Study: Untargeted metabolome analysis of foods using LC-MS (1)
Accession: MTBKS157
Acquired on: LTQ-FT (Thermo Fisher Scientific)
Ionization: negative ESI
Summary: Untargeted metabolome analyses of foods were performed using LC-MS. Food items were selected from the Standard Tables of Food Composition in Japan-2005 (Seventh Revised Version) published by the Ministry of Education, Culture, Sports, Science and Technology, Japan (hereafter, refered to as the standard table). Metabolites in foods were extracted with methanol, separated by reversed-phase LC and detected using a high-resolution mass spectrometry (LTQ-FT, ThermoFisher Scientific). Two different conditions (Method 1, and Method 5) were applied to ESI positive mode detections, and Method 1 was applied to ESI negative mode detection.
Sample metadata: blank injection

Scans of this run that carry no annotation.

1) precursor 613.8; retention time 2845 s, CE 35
strong (>30%): 358.2 569.9 595.2
medium (5-30%): 302.0 312.8 368.2 399.6 460.0 463.1 506.9 550.3 551.8 569.3 586.1 586.9 598.4 600.0 613.6

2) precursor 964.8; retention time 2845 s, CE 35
strong (>30%): 917.9 918.8 941.6 947.6
medium (5-30%): 624.1 964.8

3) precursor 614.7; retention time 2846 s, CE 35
strong (>30%): 473.3 497.3 550.0 568.4 571.5 597.0 606.1
medium (5-30%): 285.1 353.1 357.3 364.2 451.4 470.1 486.6 547.9 586.4 600.6
weak (<5%): 591.3

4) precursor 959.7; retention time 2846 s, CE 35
strong (>30%): 914.7 942.0

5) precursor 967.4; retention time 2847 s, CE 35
strong (>30%): 798.7 806.1 807.3 852.8 870.9 943.8 959.5
medium (5-30%): 877.9 904.7 917.2 930.9 948.7

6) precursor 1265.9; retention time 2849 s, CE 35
strong (>30%): 1106.0
medium (5-30%): 377.1 1006.0 1073.5 1219.1

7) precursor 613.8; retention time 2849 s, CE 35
strong (>30%): 339.3 546.8 567.8 569.0 570.2 595.3 604.4
medium (5-30%): 256.4 357.2 426.4 484.3 485.6 543.7 566.8 573.0 577.3 588.8 596.1

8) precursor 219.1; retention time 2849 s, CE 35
strong (>30%): 201.0
weak (<5%): 203.1

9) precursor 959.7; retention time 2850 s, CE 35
strong (>30%): 867.5 916.0

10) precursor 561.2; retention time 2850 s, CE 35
strong (>30%): 493.3 504.7 507.8 515.1 524.6 542.9 552.1
medium (5-30%): 259.1 342.3 426.0 436.2 447.3 486.9 499.0 500.2 519.8 538.8 558.1

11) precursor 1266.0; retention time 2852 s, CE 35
strong (>30%): 1105.9

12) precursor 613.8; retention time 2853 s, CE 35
strong (>30%): 396.3 529.2 539.8 541.3 552.0 555.3 567.9 568.8 570.2 579.1 591.3 595.5 604.2 606.1
medium (5-30%): 288.3 512.1 514.2 582.2
